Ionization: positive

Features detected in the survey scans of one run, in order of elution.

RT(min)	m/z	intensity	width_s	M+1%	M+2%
6.09	330.335	9.4e3	3	-	-
6.10	448.340	6.0e3	3	29	-
6.10	218.151	4.0e3	17	-	-
6.10	386.326	3.9e3	3	30	-
6.11	466.293	1.1e4	3	25	-
6.11	126.990	4.5e3	14	-	-
6.11	229.139	4.1e3	9	-	-
6.12	235.169	1.4e4	3	-	-
6.12	279.650	1.1e4	3	-	-
6.13	273.646	5.0e3	3	-	-
6.13	508.338	2.1e4	3	24	-
6.13	479.262	1.8e4	3	23	11
6.13	528.308	1.0e4	3	27	26
6.14	363.288	6.0e3	5	26	-
6.14	246.623	1.2e4	3	23	-
6.15	476.275	9.4e3	2	27	-
6.15	449.196	5.9e3	3	19	-
6.15	286.310	5.8e3	2	25	-
6.15	570.354	1.8e4	3	26	-
6.15	546.353	7.3e3	3	29	-
6.15	304.654	5.6e3	3	49	-
6.15	335.189	3.8e3	4	-	-
6.16	330.130	4.1e3	5	-	-
6.17	276.654	9.6e3	3	27	-
6.17	184.073	1.8e4	2	-	-
6.17	309.624	1.6e4	3	30	-
6.17	240.099	1.0e4	3	-	-
6.17	597.280	9.4e3	3	33	-
6.17	534.296	7.5e3	3	27	-
6.17	336.219	6.8e3	3	-	-
6.17	515.313	6.7e3	2	57	-
6.17	301.634	5.6e3	3	44	-
6.17	459.244	4.3e3	2	-	-
6.18	564.316	4.4e3	3	-	-
6.22	332.330	5.0e3	3	27	-
6.22	339.287	6.1e3	4	-	-
6.24	272.933	6.5e3	6	-	-
6.24	359.190	5.4e3	2	-	-
6.24	217.104	4.0e3	27	-	-
6.24	504.308	1.7e4	3	24	-
6.24	272.936	6.2e3	3	-	-
6.24	285.221	5.3e3	3	-	-
6.25	796.538	1.3e4	3	39	12
6.25	229.142	3.8e3	3	-	-
6.25	642.358	4.8e3	4	-	-
6.26	237.002	3.9e3	7	-	-
6.26	757.469	1.4e4	3	39	-
6.26	292.653	1.4e4	3	35	-
6.26	600.349	4.2e3	3	31	-
6.27	612.181	3.9e3	16	41	-
6.27	316.232	3.8e3	3	-	-
6.27	568.336	1.9e4	2	28	-
6.27	336.309	1.8e4	2	19	-
6.27	288.600	7.9e3	3	-	-
6.27	151.097	6.7e3	2	-	-
6.27	622.197	4.3e3	2	38	-
6.28	255.628	2.6e4	2	-	-
6.28	247.125	2.6e4	3	-	-
6.28	291.253	2.4e4	2	17	-
6.28	335.278	1.9e4	3	-	-
6.28	538.243	1.7e4	2	30	-
6.28	282.277	1.2e4	3	-	-
6.28	472.214	8.9e3	3	-	-
6.28	555.234	8.6e3	2	-	-
6.28	510.212	7.1e3	3	-	-
6.28	560.223	5.5e3	2	-	-
6.28	484.251	5.2e3	2	65	-
6.28	329.210	4.7e3	2	-	-
6.28	274.605	4.5e3	3	-	-
6.28	808.579	4.4e3	3	47	-
6.28	380.336	4.4e3	3	-	-
6.28	725.552	4.4e3	3	39	-
6.28	454.679	2.9e4	2	-	-
6.28	490.223	1.6e4	3	23	-
6.28	945.516	1.3e4	2	45	-
6.28	433.230	1.1e4	2	22	-
6.28	454.790	9.4e3	2	-	-
6.28	265.596	7.2e3	3	-	-
6.28	492.739	6.6e3	2	-	-
6.28	365.134	6.6e3	2	24	-
6.28	467.209	5.2e3	3	-	-
6.28	431.186	5.0e3	3	-	-
6.28	691.456	4.7e3	3	-	-
6.28	465.279	4.6e3	3	63	-
6.28	907.571	4.2e3	2	50	-
6.28	393.238	4.2e3	3	-	-
6.28	238.633	3.7e3	3	-	-
6.29	603.295	2.6e4	5	-	-
6.29	259.147	1.1e4	4	-	-
6.29	739.903	4.6e3	2	-	-
6.29	692.483	3.7e3	4	36	-
6.29	513.262	1.9e4	2	44	-
6.29	605.306	8.2e3	6	-	-
6.29	685.390	5.5e3	3	36	-
6.29	664.722	4.3e3	2	-	-
6.30	987.569	2.8e4	2	47	-
6.30	647.435	9.0e3	3	-	-
6.30	472.767	6.2e3	3	-	-
6.30	971.591	5.4e3	2	62	-
6.30	463.765	5.2e3	2	42	-
6.30	343.195	4.8e3	4	-	-
6.30	474.747	4.7e3	3	-	-
6.31	486.297	1.4e4	3	77	-
6.31	505.274	8.6e3	3	46	-
6.31	297.152	7.7e3	3	-	-
6.31	993.124	6.0e3	2	-	-
6.31	792.420	4.3e3	2	72	-
6.31	498.109	2.7e4	1	-	-
6.31	524.299	2.5e4	3	34	-
6.31	267.943	2.5e4	3	-	-
6.31	518.732	2.3e4	3	-	-
6.31	515.545	2.0e4	2	-	-
6.31	177.957	1.6e4	4	-	-
6.31	797.474	1.6e4	2	79	-
6.31	500.853	1.4e4	1	-	-
6.31	258.643	1.3e4	4	-	-
6.31	525.299	1.2e4	3	-	-
6.31	374.189	1.2e4	3	39	-
6.31	805.463	1.0e4	3	83	-
6.31	482.737	9.8e3	3	47	-
6.31	351.201	9.4e3	3	79	-
6.31	788.978	7.6e3	3	99	-
6.31	342.336	7.0e3	3	-	-
6.31	522.796	6.7e3	3	-	-
6.31	268.318	5.9e3	2	-	-
6.31	997.674	5.9e3	2	47	-
6.31	336.219	5.6e3	3	-	-
6.31	159.947	5.5e3	4	-	-
6.31	148.533	5.2e3	3	-	-
6.31	648.459	4.8e3	4	-	-
6.31	578.802	4.6e3	4	60	-
6.31	275.634	4.5e3	3	-	-
6.31	290.176	4.2e3	2	-	-
6.31	296.060	4.2e3	2	-	-
6.31	136.930	4.0e3	4	-	-
6.31	298.144	3.8e3	4	-	-
6.32	564.314	2.3e4	3	33	-
6.32	259.654	1.9e4	3	42	-
6.32	269.647	1.8e4	3	24	-
6.32	301.634	1.8e4	4	42	-
6.32	754.987	1.7e4	2	93	-
6.32	289.177	1.7e4	4	41	-
6.32	557.796	1.4e4	3	43	-
6.32	269.163	1.3e4	3	-	-
6.32	502.007	1.3e4	3	-	-
6.32	565.784	1.1e4	3	-	-
6.32	603.408	1.1e4	3	-	-
6.32	534.791	1.0e4	3	30	-
6.32	277.665	9.5e3	3	39	-
6.32	517.310	7.7e3	2	41	-
6.32	543.274	6.3e3	2	53	-
6.32	641.364	6.2e3	3	52	27
6.32	557.288	6.0e3	3	-	-
6.32	291.616	5.7e3	3	-	-
6.32	140.543	5.6e3	3	-	-
6.32	485.776	5.5e3	3	-	-
6.32	521.639	5.4e3	2	73	-
6.32	321.183	5.2e3	2	42	-
6.32	564.773	4.5e3	3	-	-
6.32	570.266	4.2e3	3	-	-
6.32	783.962	3.9e3	2	-	-
6.32	730.396	3.8e3	2	68	-
6.32	444.367	2.2e4	3	26	-
6.32	502.287	1.9e4	3	-	-
6.32	475.214	1.6e4	3	-	-
6.32	586.303	7.6e3	4	43	-
6.32	602.273	7.5e3	4	-	-
6.32	620.690	6.1e3	3	-	-
6.32	595.261	5.2e3	4	41	-
6.32	665.257	5.0e3	5	-	-
6.33	318.118	9.9e3	5	-	-
6.33	318.614	9.4e3	3	-	-
6.33	775.984	4.9e3	3	72	-
6.33	519.558	4.6e3	3	-	-
6.33	317.610	3.8e3	6	-	-
6.33	604.302	5.5e3	4	-	-
6.33	619.266	5.4e3	5	-	-
6.34	528.320	2.1e4	3	48	-
6.34	559.383	1.7e4	3	-	-
6.34	576.655	1.5e4	2	-	-
6.34	279.092	9.1e3	10	-	-
6.34	604.435	8.9e3	3	-	-
6.34	299.170	6.3e3	3	24	-
6.34	618.246	5.6e3	4	-	-
6.34	521.330	4.6e3	4	-	-
6.34	240.099	6.9e3	4	-	-
6.34	629.316	3.8e3	2	-	-
6.35	522.587	1.5e4	2	-	-
6.35	272.666	7.3e3	3	22	-
6.35	322.630	6.7e3	3	-	-
6.35	504.344	4.3e3	4	-	-
6.35	623.301	4.2e3	2	-	-
6.35	532.618	1.4e4	2	-	-
6.35	606.308	1.4e4	3	-	-
6.35	560.409	1.3e4	3	32	-
6.35	553.311	7.9e3	3	31	-
6.36	365.134	9.2e3	5	23	-
6.36	422.324	9.1e3	1	-	-
6.36	435.303	7.1e3	5	-	-
6.36	400.546	2.7e4	2	7	-
